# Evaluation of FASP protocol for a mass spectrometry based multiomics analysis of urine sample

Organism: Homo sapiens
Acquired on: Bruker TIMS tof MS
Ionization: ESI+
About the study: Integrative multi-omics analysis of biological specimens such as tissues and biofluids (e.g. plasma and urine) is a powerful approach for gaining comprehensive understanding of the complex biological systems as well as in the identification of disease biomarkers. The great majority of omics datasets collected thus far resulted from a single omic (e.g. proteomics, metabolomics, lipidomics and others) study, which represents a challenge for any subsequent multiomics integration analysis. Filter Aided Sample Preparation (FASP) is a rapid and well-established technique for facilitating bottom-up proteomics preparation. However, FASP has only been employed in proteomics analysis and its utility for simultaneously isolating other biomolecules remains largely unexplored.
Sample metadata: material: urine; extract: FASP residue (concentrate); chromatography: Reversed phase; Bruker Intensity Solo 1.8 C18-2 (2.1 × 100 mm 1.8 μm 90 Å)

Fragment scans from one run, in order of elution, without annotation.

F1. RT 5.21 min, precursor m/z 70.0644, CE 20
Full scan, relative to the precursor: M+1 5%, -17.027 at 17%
(70.067,100)
(45.608,14)

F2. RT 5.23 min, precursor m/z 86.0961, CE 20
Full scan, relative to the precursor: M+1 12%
(58.995,100)
(44.050,96)

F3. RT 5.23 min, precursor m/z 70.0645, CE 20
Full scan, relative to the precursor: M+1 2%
(70.064,100)
(43.055,15)

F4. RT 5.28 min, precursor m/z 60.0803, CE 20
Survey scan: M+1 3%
(44.050,100)

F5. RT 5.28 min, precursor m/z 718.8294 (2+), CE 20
(718.830,100)
(720.338,17)
(173.092,14)
(720.836,13)
(129.101,10)
(547.766,10)
(70.065,10)
(268.129,8)
(116.072,8)
(240.095,8)
(286.138,8)
(167.034,7)
(664.306,6)
(55.018,6)
(380.185,6)
(463.180,6)
(635.547,6)
(86.059,6)
(383.193,6)
(159.075,6)
(535.250,6)
(1278.156,6)
(171.076,6)
(462.129,5)
(626.293,5)
(162.030,5)
(201.075,5)
(484.206,5)
(636.295,5)
(204.086,5)
(225.120,5)
(143.080,5)
(186.085,5)
(720.973,5)
(569.252,5)
(309.157,5)

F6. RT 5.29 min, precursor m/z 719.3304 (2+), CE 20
(719.330,100)
(286.138,25)
(258.105,22)
(171.074,21)
(240.096,18)
(173.092,17)
(720.841,14)
(143.081,13)
(300.115,13)
(383.188,13)
(608.248,12)
(329.141,12)
(635.784,12)
(213.086,11)
(364.233,10)
(742.359,10)
(717.677,10)
(199.089,10)
(652.756,9)
(494.211,8)
(639.321,8)
(717.651,8)
(249.096,8)
(400.205,8)
(552.277,8)
(261.152,8)
(300.168,8)
(682.057,8)
(394.166,7)
(408.149,7)
(62.343,7)
(201.082,7)
(452.217,7)
(60.043,7)
(345.137,7)
(668.302,7)

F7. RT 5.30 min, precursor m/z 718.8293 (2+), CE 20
(718.829,100)
(720.336,54)
(383.191,28)
(720.839,26)
(127.084,15)
(635.282,14)
(228.096,14)
(201.086,13)
(171.075,12)
(286.136,12)
(129.102,12)
(185.089,12)
(70.065,10)
(155.080,10)
(440.208,9)
(173.092,9)
(240.096,9)
(188.102,8)
(258.106,8)
(441.200,8)
(636.287,8)
(116.069,8)
(717.319,8)
(196.105,7)
(270.106,7)
(692.330,7)
(327.131,7)
(546.764,7)
(925.919,7)
(653.323,7)
(701.140,7)
(299.133,6)
(721.337,6)
(340.130,6)
(557.917,6)
(589.198,6)

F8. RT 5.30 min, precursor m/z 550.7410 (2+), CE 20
(70.065,100)
(985.411,93)
(60.044,82)
(231.094,81)
(546.004,56)
(58.995,52)
(154.059,52)
(519.144,50)
(772.863,50)
(277.074,49)
(468.888,46)
(870.389,45)
(129.101,43)
(991.697,43)
(605.241,40)
(231.137,40)
(374.129,38)
(613.318,38)
(214.090,38)
(465.448,38)
(547.258,38)
(116.066,37)
(143.078,37)
(151.037,36)
(484.748,36)
(70.029,36)
(695.281,36)
(44.048,34)
(375.130,34)
(552.270,34)
(753.713,34)
(73.084,33)
(136.074,33)
(204.084,33)
(325.053,33)
(536.166,33)

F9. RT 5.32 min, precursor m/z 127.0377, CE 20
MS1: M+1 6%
(43.017,100)
(55.018,38)
(42.038,36)
(50.020,34)
(55.055,33)
(84.081,29)
(78.068,6)

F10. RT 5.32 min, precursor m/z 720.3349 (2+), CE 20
(720.335,100)
(718.830,69)
(635.280,27)
(129.101,23)
(171.076,21)
(258.106,17)
(286.137,13)
(274.091,13)
(345.136,12)
(292.101,11)
(283.099,11)
(586.960,11)
(635.783,11)
(189.084,11)
(636.282,10)
(696.319,9)
(317.182,9)
(285.118,9)
(599.279,9)
(60.045,8)
(70.064,8)
(534.522,8)
(212.100,8)
(648.293,8)
(325.163,7)
(155.080,7)
(705.259,7)
(642.304,7)
(271.173,7)
(440.208,7)
(144.083,7)
(324.105,7)
(212.065,6)
(763.332,6)
(245.125,6)
(675.698,6)

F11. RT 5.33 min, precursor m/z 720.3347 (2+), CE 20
(720.334,100)
(718.828,82)
(70.065,26)
(189.085,26)
(635.781,23)
(636.288,21)
(635.281,16)
(286.138,15)
(721.837,15)
(369.174,14)
(240.097,13)
(472.185,13)
(102.054,13)
(167.081,12)
(260.118,12)
(216.106,11)
(718.523,11)
(143.117,11)
(710.339,10)
(274.091,10)
(143.082,10)
(172.078,10)
(230.146,10)
(381.690,9)
(464.680,9)
(642.325,9)
(645.248,9)
(68.050,9)
(360.311,9)
(153.137,9)
(241.079,9)
(138.053,9)
(796.358,8)
(826.190,8)
(300.112,8)
(587.607,8)

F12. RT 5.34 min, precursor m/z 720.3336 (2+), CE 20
(720.334,100)
(718.829,50)
(635.282,38)
(189.085,29)
(286.137,19)
(129.102,15)
(171.075,15)
(721.838,14)
(635.785,12)
(70.065,10)
(274.088,10)
(292.102,9)
(186.124,9)
(143.081,9)
(483.217,9)
(254.114,8)
(398.201,8)
(143.117,8)
(272.121,8)
(722.886,8)
(74.060,7)
(717.806,7)
(245.125,7)
(300.116,7)
(696.324,7)
(152.103,7)
(151.036,6)
(240.099,6)
(599.143,6)
(426.156,6)
(230.110,6)
(546.769,6)
(722.092,6)
(184.107,6)
(275.088,6)
(352.156,6)

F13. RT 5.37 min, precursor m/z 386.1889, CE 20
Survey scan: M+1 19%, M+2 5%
(210.158,100)
(109.075,42)
(211.164,29)
(386.191,13)
(126.101,11)
(210.107,9)
(57.070,8)
(41.037,8)
(192.150,7)
(212.165,6)
(287.074,5)
(156.075,5)
(124.043,5)
(113.021,5)
(44.049,5)
(175.117,5)
(152.035,4)
(136.060,4)
(148.038,4)
(188.056,4)
(215.064,4)
(197.053,4)
(210.091,4)
(178.050,4)
(292.126,4)
(67.054,4)
(133.988,4)
(230.106,4)
(182.080,4)
(213.117,4)
(267.135,4)
(70.064,4)
(125.023,3)
(166.140,3)
(181.116,3)
(212.096,3)

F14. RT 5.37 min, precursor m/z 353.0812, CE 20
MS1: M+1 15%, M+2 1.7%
(116.071,100)
(268.136,88)
(176.106,78)
(353.079,60)
(115.077,49)
(95.049,47)
(44.049,45)
(177.101,45)
(74.014,45)
(185.036,45)
(95.037,43)
(59.048,42)
(108.042,42)
(43.018,41)
(137.057,41)
(107.047,40)
(70.066,40)
(156.078,40)
(196.103,39)
(55.019,38)
(193.097,38)
(218.065,38)
(65.039,37)
(254.120,36)
(191.982,35)
(154.049,35)
(162.019,34)
(41.039,33)
(79.018,33)
(208.016,33)
(212.105,33)
(167.081,32)
(178.054,32)
(181.011,32)
(222.059,32)
(177.052,32)

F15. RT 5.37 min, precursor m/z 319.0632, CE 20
(143.033,100)
(45.033,11)
(43.017,7)
(211.084,7)
(69.033,6)
(115.074,6)
(55.018,5)
(41.039,5)
(113.024,5)
(57.033,5)
(43.054,5)
(144.036,5)
(71.013,5)
(301.118,4)
(73.028,3)
(97.028,3)
(69.070,3)
(44.048,3)
(246.153,3)
(60.045,3)
(100.073,3)
(72.053,3)
(42.033,2)
(72.081,2)
(82.064,2)
(222.076,2)
(175.086,2)
(277.135,2)
(46.028,2)
(46.036,2)
(216.028,2)
(58.066,2)
(182.535,2)
(142.018,2)
(170.002,2)
(70.063,2)

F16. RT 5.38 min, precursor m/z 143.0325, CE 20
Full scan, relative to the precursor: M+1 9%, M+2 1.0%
(143.031,100)
(109.473,93)

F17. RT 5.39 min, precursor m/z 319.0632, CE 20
(143.032,100)
(43.018,8)
(301.116,7)
(144.035,7)
(100.075,6)
(69.034,5)
(41.039,5)
(45.034,5)
(211.087,5)
(160.096,5)
(44.049,4)
(56.050,4)
(85.028,4)
(100.085,4)
(131.034,4)
(73.027,3)
(71.012,3)
(72.081,3)
(115.075,3)
(125.023,3)
(57.033,3)
(60.082,2)
(46.036,2)
(219.044,2)
(58.065,2)
(285.115,2)
(301.135,2)
(221.091,2)

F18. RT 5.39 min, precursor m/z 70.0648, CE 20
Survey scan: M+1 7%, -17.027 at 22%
(70.066,100)
(56.036,59)
(43.057,39)
(45.864,9)
(48.532,9)

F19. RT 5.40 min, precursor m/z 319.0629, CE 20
(143.032,100)
(100.075,27)
(43.018,15)
(73.028,12)
(85.028,12)
(113.022,11)
(144.036,10)
(41.038,9)
(115.074,7)
(55.017,6)
(57.033,6)
(44.049,5)
(301.140,4)
(84.080,4)
(211.085,4)
(159.028,4)
(45.035,3)
(91.053,3)
(59.048,3)
(67.017,3)
(167.116,3)
(216.109,3)
(69.035,3)
(199.984,3)
(42.033,2)
(136.075,2)
(142.085,2)
(275.148,2)
(56.049,2)
(278.141,2)
(116.013,2)
(125.021,2)
(99.064,2)
(243.095,2)
(244.105,2)
(126.089,2)

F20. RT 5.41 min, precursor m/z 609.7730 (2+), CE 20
(609.773,100)
(70.065,33)
(524.740,22)
(171.075,15)
(600.768,12)
(601.267,12)
(611.275,11)
(279.130,11)
(544.305,11)
(210.109,10)
(137.043,10)
(268.124,10)
(116.068,10)
(231.140,8)
(592.245,8)
(601.757,8)
(581.668,8)
(725.334,7)
(240.136,7)
(465.182,7)
(733.340,7)
(167.031,6)
(222.125,6)
(110.071,6)
(155.080,6)
(189.101,6)
(213.094,6)
(572.752,6)
(68.049,6)
(445.688,6)
(322.085,6)
(643.308,6)
(121.085,6)
(446.241,6)
(274.088,6)
(280.139,6)

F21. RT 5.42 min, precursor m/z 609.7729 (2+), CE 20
(609.771,100)
(70.064,32)
(611.277,23)
(561.246,12)
(173.091,12)
(171.077,9)
(121.083,8)
(524.740,8)
(592.252,8)
(611.622,7)
(279.134,7)
(753.094,7)
(526.053,7)
(557.745,7)
(582.278,7)
(279.150,6)
(601.758,6)
(131.079,6)
(601.262,6)
(108.075,6)
(129.101,6)
(545.263,6)
(180.084,6)
(563.246,6)
(591.764,6)
(1005.422,6)
(479.194,6)
(101.071,6)
(165.086,6)
(183.076,6)
(283.109,6)
(298.316,6)
(325.150,6)
(559.622,6)
(738.352,6)
(516.225,5)

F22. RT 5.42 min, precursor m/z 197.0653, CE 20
(57.044,100)
(57.070,42)
(95.060,35)
(169.072,32)
(68.049,31)
(197.064,27)
(41.038,20)
(51.022,14)
(42.033,13)
(96.042,12)
(112.086,12)
(54.020,10)
(44.013,9)
(55.054,9)
(45.032,8)
(56.050,8)
(59.050,8)
(99.090,8)
(44.049,7)
(178.105,7)
(96.064,6)
(69.044,6)
(43.018,6)
(139.001,6)
(140.005,6)
(178.132,5)
(112.100,5)
(60.055,5)
(46.036,5)
(137.044,5)
(141.077,4)
(166.063,3)
(66.035,3)
(97.046,3)
(57.475,2)
(153.100,2)

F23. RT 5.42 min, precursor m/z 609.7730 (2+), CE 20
(609.774,100)
(600.767,21)
(70.065,19)
(601.770,8)
(601.274,7)
(86.061,7)
(143.080,7)
(302.170,7)
(1006.431,6)
(236.062,6)
(582.730,5)
(835.362,5)
(550.874,5)
(129.018,5)
(468.877,5)
(620.238,5)
(581.258,5)
(611.522,5)
(498.196,5)
(535.741,5)
(654.861,5)
(553.251,5)
(342.644,4)
(184.116,4)
(262.083,4)
(547.213,4)
(570.783,4)
(214.128,4)
(324.076,4)
(456.215,4)
(774.279,4)
(187.141,4)
(230.080,4)
(378.181,4)
(115.085,4)
(377.185,4)

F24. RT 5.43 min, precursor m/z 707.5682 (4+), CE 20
(44.049,100)
(705.308,89)
(600.266,59)
(171.075,55)
(129.101,52)
(713.359,50)
(880.067,48)
(60.044,40)
(703.319,40)
(799.363,39)
(800.361,38)
(343.183,37)
(596.285,36)
(143.080,35)
(357.679,33)
(626.525,32)
(923.887,31)
(660.444,30)
(414.153,30)
(506.002,30)
(300.636,30)
(431.184,29)
(141.018,29)
(173.056,29)
(669.193,29)
(705.641,28)
(58.067,28)
(474.214,28)
(634.636,28)
(651.652,28)
(136.036,27)
(543.759,27)
(662.715,27)
(706.032,27)
(586.244,27)
(582.266,27)

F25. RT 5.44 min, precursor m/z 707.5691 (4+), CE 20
(880.062,100)
(799.360,87)
(171.075,83)
(143.079,76)
(44.049,69)
(713.352,55)
(110.022,46)
(491.743,46)
(190.082,40)
(600.269,40)
(705.642,39)
(156.029,38)
(199.107,38)
(55.053,36)
(609.775,35)
(601.267,35)
(703.313,35)
(705.298,35)
(714.353,33)
(214.118,32)
(180.086,32)
(923.393,31)
(492.252,30)
(173.055,30)
(86.059,29)
(707.568,28)
(800.370,28)
(699.968,27)
(699.663,25)
(615.597,24)
(743.365,24)
(441.200,24)
(225.088,23)
(431.191,23)
(635.296,23)
(661.623,22)

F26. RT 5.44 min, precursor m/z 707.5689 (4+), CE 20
(44.048,100)
(72.080,100)
(705.308,94)
(171.076,92)
(799.364,92)
(431.185,80)
(700.304,67)
(173.054,67)
(800.025,66)
(922.882,65)
(343.180,59)
(880.733,58)
(713.346,57)
(270.144,55)
(155.079,52)
(86.096,50)
(491.746,45)
(356.156,43)
(190.080,42)
(879.732,42)
(880.063,40)
(357.181,39)
(84.080,38)
(699.960,38)
(129.102,37)
(705.645,36)
(242.113,36)
(600.270,36)
(703.315,35)
(73.084,35)
(661.635,35)
(343.681,34)
(799.696,33)
(707.560,32)
(881.404,31)
(143.079,30)

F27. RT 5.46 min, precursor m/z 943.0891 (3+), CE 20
(943.093,100)
(431.184,63)
(685.353,28)
(954.491,25)
(602.900,24)
(713.358,22)
(983.487,21)
(1034.878,19)
(205.079,19)
(126.051,19)
(941.411,19)
(730.304,18)
(883.416,18)
(1050.489,18)
(888.399,17)
(1174.495,17)
(189.086,16)
(57.032,16)
(242.118,16)
(1065.781,16)
(432.184,15)
(685.379,15)
(173.079,15)
(842.374,15)
(197.092,15)
(473.182,15)
(356.153,14)
(858.439,14)
(1244.745,14)
(180.085,14)
(214.052,14)
(442.217,14)
(879.726,14)
(148.069,14)
(521.274,14)
(1161.571,14)

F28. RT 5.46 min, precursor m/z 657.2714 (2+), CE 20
(657.273,100)
(180.086,27)
(129.102,23)
(658.774,17)
(435.132,13)
(622.134,10)
(338.082,9)
(655.480,9)
(904.063,9)
(875.341,9)
(60.044,8)
(601.283,8)
(625.004,8)
(70.063,8)
(181.097,8)
(159.031,7)
(655.646,7)
(545.508,7)
(437.130,7)
(474.259,7)
(404.187,6)
(448.548,6)
(462.693,6)
(713.321,6)
(363.657,6)
(455.255,6)
(691.245,6)
(116.071,6)
(121.029,6)
(193.085,6)
(132.067,6)
(491.701,6)
(41.215,6)
(269.130,6)
(170.100,6)
(251.053,6)

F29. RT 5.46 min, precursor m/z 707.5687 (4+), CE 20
(171.075,100)
(143.080,71)
(799.361,71)
(600.267,60)
(799.691,57)
(431.184,56)
(705.642,54)
(190.081,53)
(703.318,45)
(491.748,42)
(880.402,36)
(242.113,36)
(72.081,35)
(44.049,35)
(705.306,33)
(713.349,33)
(242.147,32)
(923.387,32)
(880.064,32)
(357.178,28)
(794.023,27)
(705.977,26)
(703.068,25)
(572.277,24)
(129.102,23)
(414.155,23)
(714.355,23)
(685.351,22)
(879.726,21)
(707.570,21)
(680.630,21)
(800.367,19)
(343.181,19)
(699.966,19)
(492.250,19)
(356.150,18)

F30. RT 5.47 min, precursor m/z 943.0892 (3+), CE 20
(943.094,100)
(366.134,54)
(713.358,51)
(431.185,48)
(274.090,47)
(867.406,38)
(286.145,35)
(432.185,34)
(713.334,34)
(1174.964,34)
(713.080,32)
(414.166,31)
(307.126,29)
(983.497,28)
(1069.986,28)
(152.990,27)
(805.878,27)
(229.127,27)
(1115.475,26)
(1157.418,26)
(685.358,26)
(168.068,25)
(801.041,25)
(136.061,24)
(733.689,24)
(793.371,24)
(838.050,24)
(546.415,24)
(793.332,24)
(1116.159,24)
(367.115,23)
(129.102,23)
(145.049,23)
(334.174,23)
(603.150,23)
(790.383,23)

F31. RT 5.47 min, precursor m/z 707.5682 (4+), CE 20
(171.074,100)
(713.350,74)
(491.746,63)
(800.031,63)
(799.361,61)
(685.353,54)
(703.067,49)
(799.696,48)
(190.080,47)
(431.182,46)
(800.700,45)
(600.265,44)
(880.729,42)
(270.141,41)
(705.640,40)
(173.053,38)
(922.890,36)
(492.246,34)
(414.158,34)
(129.101,33)
(156.028,33)
(242.110,33)
(72.081,32)
(880.059,32)
(86.059,32)
(800.363,31)
(343.178,30)
(923.390,29)
(143.081,29)
(680.621,28)
(44.049,28)
(242.149,28)
(702.818,27)
(356.154,26)
(55.055,24)
(680.293,22)

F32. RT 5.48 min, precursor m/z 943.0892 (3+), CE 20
(943.091,100)
(242.112,36)
(274.090,26)
(242.149,17)
(657.277,15)
(431.188,15)
(883.430,14)
(171.075,14)
(627.289,13)
(312.133,13)
(204.084,13)
(941.088,13)
(954.495,13)
(814.850,12)
(944.760,12)
(883.400,12)
(745.624,11)
(414.160,10)
(838.324,10)
(251.114,10)
(366.145,10)
(828.908,10)
(243.033,9)
(414.202,9)
(322.093,9)
(540.268,9)
(730.298,9)
(357.137,9)
(186.075,9)
(342.126,9)
(785.336,9)
(270.141,9)
(690.341,9)
(170.728,8)
(311.131,8)
(946.437,8)

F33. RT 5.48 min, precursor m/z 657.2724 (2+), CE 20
(657.272,100)
(129.101,23)
(70.064,14)
(440.212,13)
(84.080,12)
(312.129,11)
(217.064,10)
(498.858,10)
(138.051,9)
(874.336,8)
(239.099,8)
(241.029,8)
(591.516,8)
(578.189,8)
(286.139,8)
(412.216,8)
(624.155,8)
(659.272,7)
(402.103,7)
(582.540,7)
(213.119,7)
(205.093,7)
(196.070,6)
(501.245,6)
(653.576,6)
(693.641,6)
(143.081,6)
(249.093,6)
(180.086,5)
(243.023,5)
(422.203,5)
(167.054,5)
(206.082,5)
(442.730,5)
(258.139,5)
(441.215,5)

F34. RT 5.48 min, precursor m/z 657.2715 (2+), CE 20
(657.271,100)
(129.101,67)
(70.065,25)
(274.093,23)
(658.773,20)
(223.106,20)
(180.087,18)
(338.083,17)
(222.123,15)
(252.069,15)
(422.200,15)
(722.273,15)
(435.132,15)
(440.210,14)
(517.774,13)
(312.128,13)
(241.029,13)
(197.044,13)
(648.267,12)
(874.345,12)
(471.603,12)
(495.584,12)
(535.926,12)
(655.086,11)
(384.114,11)
(489.153,11)
(659.995,11)
(181.089,11)
(340.077,11)
(660.721,11)
(819.981,11)
(186.098,10)
(313.130,10)
(131.113,10)
(140.071,10)
(716.603,10)

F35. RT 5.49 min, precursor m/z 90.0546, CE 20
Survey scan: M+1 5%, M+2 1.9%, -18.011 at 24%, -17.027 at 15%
(65.038,100)
(49.715,11)
(68.639,11)

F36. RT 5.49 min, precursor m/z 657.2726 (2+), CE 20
(657.271,100)
(129.103,27)
(217.065,25)
(718.994,25)
(338.080,25)
(384.111,23)
(412.217,22)
(659.284,21)
(591.757,21)
(658.773,18)
(96.075,18)
(173.090,18)
(84.079,17)
(138.052,17)
(130.096,17)
(690.540,16)
(440.220,15)
(724.022,15)
(588.233,15)
(44.050,14)
(649.654,14)
(655.649,14)
(210.116,13)
(117.072,13)
(185.085,13)
(451.837,13)
(368.152,12)
(438.135,12)
(128.068,12)
(238.068,12)
(169.045,12)
(193.061,12)
(292.097,12)
(654.326,12)
(122.057,12)
(299.122,12)

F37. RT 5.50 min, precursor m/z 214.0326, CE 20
(139.001,100)
(170.078,36)
(70.065,31)
(55.017,19)
(95.012,14)
(53.038,12)
(43.017,8)
(57.044,8)
(71.048,7)
(103.286,7)
(185.101,7)
(50.016,7)
(135.090,6)
(43.029,6)
(54.010,6)
(143.059,6)
(152.020,5)
(43.054,5)
(76.037,5)
(93.052,5)
(108.043,5)
(45.032,5)
(58.052,5)
(150.089,5)
(186.103,4)
(168.076,4)
(130.048,4)
(68.997,4)
(157.011,4)
(83.061,4)
(127.049,4)

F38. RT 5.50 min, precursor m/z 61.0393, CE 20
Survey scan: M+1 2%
(55.202,100)

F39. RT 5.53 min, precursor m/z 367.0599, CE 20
(235.080,100)
(127.121,66)
(190.085,43)
(70.066,28)
(177.051,27)
(359.181,27)
(175.096,23)
(350.047,23)
(131.070,23)
(67.054,22)
(59.049,22)
(192.065,22)
(236.074,22)
(83.022,22)
(149.075,21)
(163.071,21)
(193.103,20)
(197.068,20)
(321.101,20)
(123.075,19)
(144.082,19)
(192.109,19)
(45.036,19)
(108.054,19)
(111.079,19)
(163.121,19)
(252.106,19)
(175.080,18)
(280.105,18)
(40.030,18)
(65.035,18)
(191.080,18)
(145.074,18)
(166.075,18)
(191.067,18)
(213.112,18)

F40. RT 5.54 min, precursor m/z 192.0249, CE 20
(177.076,100)
(67.029,79)
(164.984,69)
(146.094,68)
(133.049,66)
(134.059,66)
(146.079,66)
(57.032,60)
(55.937,58)
(177.086,53)
(151.038,48)
(84.078,40)
(44.013,32)
(148.060,31)
(48.927,12)
(65.712,12)
(70.250,12)
(88.339,12)
(118.086,12)
(132.970,12)
(154.094,12)
(155.989,12)
(162.818,12)
